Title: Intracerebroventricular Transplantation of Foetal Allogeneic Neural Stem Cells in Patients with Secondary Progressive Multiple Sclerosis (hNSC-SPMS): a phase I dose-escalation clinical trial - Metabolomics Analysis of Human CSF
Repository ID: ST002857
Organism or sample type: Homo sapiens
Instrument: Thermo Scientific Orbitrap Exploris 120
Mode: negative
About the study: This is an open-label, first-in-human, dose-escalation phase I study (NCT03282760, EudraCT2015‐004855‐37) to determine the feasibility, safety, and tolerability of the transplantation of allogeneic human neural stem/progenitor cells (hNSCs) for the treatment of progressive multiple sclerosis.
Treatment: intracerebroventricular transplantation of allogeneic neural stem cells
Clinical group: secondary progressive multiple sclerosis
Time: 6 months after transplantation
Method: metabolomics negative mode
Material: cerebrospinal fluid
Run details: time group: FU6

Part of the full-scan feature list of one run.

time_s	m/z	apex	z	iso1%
161	655.069	1.1e5	-	-
161	179.035	1.0e5	-	-
161	126.936	1.0e5	-	-
161	282.070	9.0e4	-	-
161	143.071	8.5e4	-	-
161	129.019	7.8e4	-	-
161	156.999	7.5e4	-	-
161	374.117	1.1e6	1	21
161	227.202	1.0e6	-	-
161	468.290	8.6e5	1	16
161	299.099	7.7e5	-	-
161	407.266	7.6e5	1	19
161	349.073	7.5e5	1	17
161	89.024	7.4e5	-	-
161	339.200	7.0e5	1	19
161	281.070	6.2e5	-	-
161	297.153	6.2e5	1	25
161	659.027	6.2e5	1	49
161	315.093	6.2e5	-	-
161	521.137	6.1e5	1	38
161	283.264	5.8e5	1	19
161	216.854	5.3e5	-	-
161	127.001	4.9e5	-	-
161	445.239	4.6e5	-	-
161	469.283	4.3e5	-	-
161	785.054	3.9e5	1	61
161	143.991	3.9e5	-	-
161	593.373	3.5e5	1	41
161	103.040	3.1e5	-	-
161	317.037	3.0e5	-	-
161	594.178	2.9e5	-	-
161	391.125	2.9e5	-	-
161	408.998	2.8e5	-	-
161	410.995	2.7e5	-	-
161	163.040	2.6e5	-	-
161	165.019	2.2e5	-	-
161	129.056	2.2e5	-	-
161	313.238	2.1e5	-	-
161	277.051	2.0e5	-	-
161	161.914	2.0e5	-	-
161	149.061	2.0e5	-	-
161	241.217	2.0e5	-	-
161	121.030	2.0e5	-	-
161	180.034	1.9e5	-	-
161	323.190	1.8e5	-	-
161	433.042	1.8e5	-	-
161	171.103	1.8e5	-	-
161	329.288	1.8e5	-	-
161	505.052	1.7e5	-	-
161	449.294	1.7e5	-	-
161	281.249	1.7e5	-	-
161	89.042	1.6e5	-	-
161	171.139	1.5e5	-	-
161	93.021	1.5e5	-	-
161	240.077	1.5e5	-	-
161	354.105	1.5e5	-	-
161	257.176	1.4e5	-	-
161	156.991	1.3e5	-	-
161	418.344	1.3e5	-	-
161	277.184	1.3e5	-	-
161	669.120	1.2e5	-	-
161	159.066	1.2e5	-	-
161	114.020	1.1e5	-	-
161	201.906	1.1e5	-	-
161	283.067	1.0e5	-	-
161	112.999	1.0e5	-	-
161	157.123	9.9e4	-	-
161	826.142	8.8e4	-	-
161	361.278	8.7e4	-	-
161	549.290	7.6e4	-	-
161	313.164	6.8e4	-	-
161	731.067	1.2e6	1	60
161	325.184	1.1e6	1	20
161	265.148	5.3e5	-	-
161	221.121	5.1e5	-	-
161	275.054	4.2e5	-	-
161	348.075	3.0e5	-	-
161	557.497	2.0e5	-	-
161	101.024	1.9e5	-	-
161	309.174	1.5e5	-	-
161	160.937	1.5e5	-	-
161	134.047	1.4e5	-	-
161	818.592	1.4e5	1	64
161	173.046	1.2e5	-	-
161	767.043	1.2e5	-	-
161	509.261	1.1e5	-	-
161	168.989	1.1e5	-	-
161	157.087	9.9e4	-	-
161	359.047	9.8e4	-	-
161	830.592	8.7e4	-	-
162	821.117	1.3e6	1	75
162	857.093	8.7e5	1	70
162	431.087	6.0e5	1	19
162	431.033	2.8e5	1	31
162	167.020	2.0e5	-	-
162	536.381	1.9e5	-	-
162	507.031	1.7e5	-	-
162	885.112	1.4e5	1	45
162	792.576	1.4e5	1	74
162	884.112	1.4e5	-	-
162	201.957	1.0e5	-	-
162	846.620	9.9e4	-	-
162	110.976	9.0e4	-	-
162	589.103	7.3e4	-	-
162	463.059	3.9e5	-	-
162	589.086	1.7e5	-	-
162	248.582	1.5e5	-	-
162	647.110	1.2e5	-	-
162	610.154	1.1e5	-	-
162	372.065	8.8e5	-	-
162	300.026	8.4e5	-	-
162	389.077	6.6e5	1	18
162	373.063	6.3e5	1	22
162	524.112	2.5e5	-	-
162	902.522	9.0e4	-	-
162	524.080	7.7e4	-	-
163	717.105	1.0e6	1	55
163	789.035	6.9e5	1	60
163	649.089	1.6e5	-	-
163	597.098	9.1e4	-	-
163	651.086	8.9e4	-	-
163	520.103	5.0e5	-	-
163	656.069	9.5e4	-	-
163	65.015	5.3e5	-	-
163	818.178	8.6e4	-	-
163	418.325	7.7e4	-	-
163	80.002	7.5e4	-	-
164	141.017	1.3e6	-	-
164	837.186	2.0e5	-	-
164	372.294	1.0e5	-	-
164	579.125	9.8e4	-	-
164	285.083	8.9e4	-	-
164	589.336	7.5e4	-	-
164	611.329	7.4e4	-	-
164	748.134	4.8e5	-	-
164	331.159	1.4e5	-	-
164	557.497	9.8e5	1	38
164	463.328	4.8e5	1	26
164	351.231	3.6e5	-	-
164	875.160	3.4e5	1	30
164	323.190	3.1e5	-	-
164	701.594	2.9e5	1	56
164	303.233	2.9e5	-	-
164	309.205	2.8e5	-	-
164	361.260	2.6e5	-	-
164	439.283	2.2e5	-	-
164	449.312	1.6e5	-	-
164	648.128	1.2e5	1	67
164	657.102	9.1e4	-	-
164	127.897	8.2e4	-	-
164	635.475	2.6e5	1	31
164	611.151	8.4e4	-	-
164	266.151	7.3e4	-	-
164	317.107	7.1e4	-	-
165	896.183	1.3e6	1	74
165	785.053	3.6e5	1	40
165	685.115	1.4e5	-	-
165	160.937	1.2e5	-	-
165	256.846	8.0e4	-	-
165	167.045	7.3e4	-	-
165	669.175	6.7e4	-	-
165	373.063	8.5e5	1	17
165	951.124	4.0e5	1	96
165	609.154	2.5e5	-	-
165	241.039	2.0e5	-	-
165	613.075	1.6e5	-	-
165	739.103	1.2e5	-	-
165	89.042	9.2e4	-	-
165	807.157	8.9e4	-	-
165	372.065	1.0e6	-	-
165	300.026	7.4e5	-	-
165	301.023	4.4e5	-	-
165	645.130	4.0e5	1	60
165	725.087	2.5e5	1	71
165	387.097	1.6e5	-	-
165	672.149	1.2e5	-	-
165	729.086	1.0e5	-	-
165	377.299	9.7e4	-	-
165	119.947	9.4e4	-	-
165	811.142	7.4e4	-	-
165	599.061	2.7e5	1	60
165	150.009	1.6e5	-	-
165	317.072	1.4e5	-	-
165	291.200	1.1e5	-	-
165	931.130	7.4e4	-	-
165	643.086	7.2e4	-	-
165	798.126	7.2e4	-	-
165	819.156	7.0e4	-	-
165	930.133	6.2e4	-	-
166	166.040	1.4e6	-	-
166	149.010	1.3e6	-	-
166	298.046	7.3e5	1	11
166	225.062	4.2e5	-	-
166	660.077	2.6e5	1	51
166	315.058	2.3e5	-	-
166	882.084	1.7e5	-	-
166	167.020	1.6e5	-	-
166	817.156	1.4e5	-	-
166	74.991	1.3e5	-	-
166	741.100	1.3e5	-	-
166	715.017	1.2e5	-	-
166	579.070	9.6e4	-	-
166	242.063	7.8e4	-	-
166	365.246	7.1e4	-	-
166	877.215	1.2e6	-	-
166	561.053	8.5e5	1	27
166	879.214	6.7e5	1	44
166	891.231	2.8e5	-	-
166	226.025	1.7e5	-	-
166	243.053	1.7e5	-	-
166	92.022	1.6e5	-	-
166	917.060	1.1e5	-	-
166	261.985	1.0e5	-	-
166	595.102	6.4e5	1	46
166	451.058	4.8e5	-	-
166	136.863	4.2e5	-	-
166	435.046	3.4e5	-	-
166	657.048	1.8e5	-	-
166	819.138	1.5e5	-	-
166	151.006	1.3e5	-	-
166	135.895	1.2e5	-	-
167	523.062	1.4e6	1	40
167	376.023	7.5e5	-	-
167	377.021	5.5e5	-	-
167	302.985	5.3e5	-	-
167	493.069	2.6e5	-	-
167	820.138	1.3e5	-	-
167	466.110	1.2e6	-	-
167	528.105	6.1e5	-	-
167	683.173	9.0e5	1	62
167	551.148	8.6e5	1	37
167	905.228	4.8e5	-	-
167	551.128	3.4e5	-	-
168	579.052	6.8e5	-	-
168	550.127	5.7e5	-	-
168	603.140	4.0e5	-	-
168	103.004	2.6e5	-	-
168	546.132	2.5e5	-	-
168	506.118	9.6e5	-	-
168	449.044	9.3e5	-	-
168	449.098	4.5e5	-	-
168	529.104	4.5e5	-	-
168	549.132	2.8e5	-	-
168	535.135	2.6e5	-	-
168	583.512	4.4e5	-	-
168	526.133	3.3e5	-	-
168	465.118	1.2e6	-	-
168	335.221	3.0e5	-	-
169	443.242	9.6e5	-	-
169	445.239	4.0e5	-	-
169	599.060	2.7e5	-	-
169	407.266	4.4e5	-	-
169	953.124	2.1e5	-	-
169	588.342	1.6e5	-	-
169	372.276	1.1e6	1	27
169	255.233	9.0e5	-	-
169	473.385	4.4e5	-	-
169	283.264	4.0e5	-	-
169	613.541	3.8e5	-	-
169	732.067	3.6e5	-	-
169	611.384	2.5e5	-	-
169	312.172	2.5e5	-	-
169	125.900	2.0e5	-	-
169	449.258	2.0e5	-	-
169	923.399	1.9e5	-	-
169	845.611	1.8e5	-	-
169	172.958	1.5e5	-	-
170	357.105	2.0e5	-	-
170	534.355	1.8e5	-	-
170	585.511	1.8e5	-	-
170	893.230	1.8e5	-	-
170	227.202	1.7e5	-	-
170	792.576	1.5e5	-	-
170	239.077	6.2e5	-	-
170	587.339	3.9e5	-	-
170	312.099	3.1e5	-	-
170	589.336	2.6e5	-	-
170	92.022	2.5e5	-	-
170	833.349	2.3e5	-	-
170	924.400	1.9e5	-	-
170	809.044	1.8e5	-	-
170	373.117	1.8e5	-	-
170	669.175	1.1e5	-	-
170	641.016	1.0e5	-	-
170	785.054	1.2e6	1	40
170	279.233	9.2e5	-	-
170	879.214	9.1e5	1	52
170	731.066	6.7e5	-	-
170	897.207	5.3e5	-	-
170	857.093	4.7e5	1	77
170	739.103	3.9e5	-	-
170	885.550	3.7e5	1	71
170	423.074	3.7e5	-	-
170	519.391	3.6e5	1	47
170	733.065	3.2e5	-	-
170	636.128	2.5e5	1	55
170	749.077	2.5e5	1	59
170	665.102	2.2e5	-	-
170	392.309	2.1e5	-	-
170	571.494	1.9e5	-	-
171	613.076	4.4e5	1	53
171	537.078	3.9e5	-	-
171	221.121	2.6e5	-	-
171	166.994	2.4e5	-	-
171	161.046	2.4e5	-	-
171	135.895	2.0e5	-	-
171	387.097	1.9e5	-	-
171	892.232	1.6e5	-	-
171	126.965	7.0e5	-	-
171	88.004	2.6e5	-	-
171	597.100	1.7e5	-	-
171	118.933	8.0e5	-	-
171	663.105	3.0e5	-	-
171	596.103	1.9e5	-	-
171	155.002	7.6e5	-	-
171	275.054	6.2e5	-	-
171	136.863	4.3e5	-	-
171	431.033	3.1e5	-	-
171	150.009	2.1e5	-	-
172	317.072	1.4e6	-	-
172	241.039	1.3e6	-	-
172	225.062	1.2e6	-	-
172	567.088	1.0e6	1	41
172	299.099	7.7e5	-	-
172	159.939	6.1e5	-	-
172	227.022	5.9e5	-	-
172	571.513	5.9e5	-	-
172	93.001	5.4e5	-	-
172	359.084	4.7e5	-	-
172	321.063	3.9e5	-	-
172	127.001	3.8e5	-	-
172	74.990	3.7e5	-	-
172	715.609	3.1e5	-	-
172	647.109	2.9e5	-	-
172	450.043	2.2e5	-	-
172	315.058	1.3e6	-	-
172	285.065	7.9e5	-	-
172	300.026	5.9e5	-	-
172	433.066	5.5e5	-	-
172	301.023	4.8e5	-	-
172	584.079	4.6e5	-	-
172	299.081	3.7e5	-	-
172	173.025	3.3e5	-	-
172	277.051	2.9e5	-	-
172	116.972	2.5e5	-	-
172	236.096	3.2e5	-	-
172	156.945	2.9e5	-	-
172	671.154	1.3e6	-	-
172	559.056	1.2e6	1	36
172	558.060	1.2e6	-	-
172	611.133	9.8e5	1	44
172	703.341	9.4e5	1	55
172	511.115	9.4e5	-	-
172	523.080	9.2e5	-	-
172	929.132	6.9e5	1	70
172	597.081	4.7e5	-	-
172	505.122	4.3e5	-	-
172	725.105	2.7e5	-	-
172	441.263	2.5e5	-	-
172	226.032	2.2e5	-	-
173	136.892	5.3e5	-	-
173	723.108	3.5e5	-	-
173	126.905	7.0e5	-	-
173	551.148	5.7e5	-	-
173	248.080	4.1e5	-	-
173	443.242	1.2e6	-	-
173	731.067	8.9e5	1	41
173	803.106	6.5e5	1	69
173	126.965	5.7e5	-	-
173	587.339	5.5e5	-	-
173	445.239	5.2e5	-	-
173	367.262	4.8e5	-	-
173	78.919	4.7e5	-	-
173	844.607	4.5e5	-	-
173	65.015	2.4e5	-	-
173	166.994	2.3e5	-	-
173	165.019	1.8e5	-	-
173	820.563	1.7e5	-	-
174	80.917	6.3e5	-	-
174	519.391	4.8e5	1	37
174	701.594	3.7e5	-	-
174	611.384	3.4e5	-	-
174	611.329	2.6e5	-	-
174	101.024	1.6e5	-	-
174	128.035	1.6e5	-	-
174	449.258	6.7e5	1	21
174	253.217	5.0e5	-	-
174	614.545	2.3e5	-	-
174	701.521	7.8e5	1	56
174	283.264	7.0e5	-	-
174	369.250	4.5e5	-	-
174	845.615	3.1e5	-	-
174	701.503	2.8e5	-	-
174	551.363	1.9e5	-	-
174	677.449	1.4e5	-	-
174	281.249	1.3e5	-	-
174	408.269	1.3e5	-	-
174	785.669	1.3e5	-	-
174	66.010	1.1e5	-	-
174	269.249	9.7e4	-	-
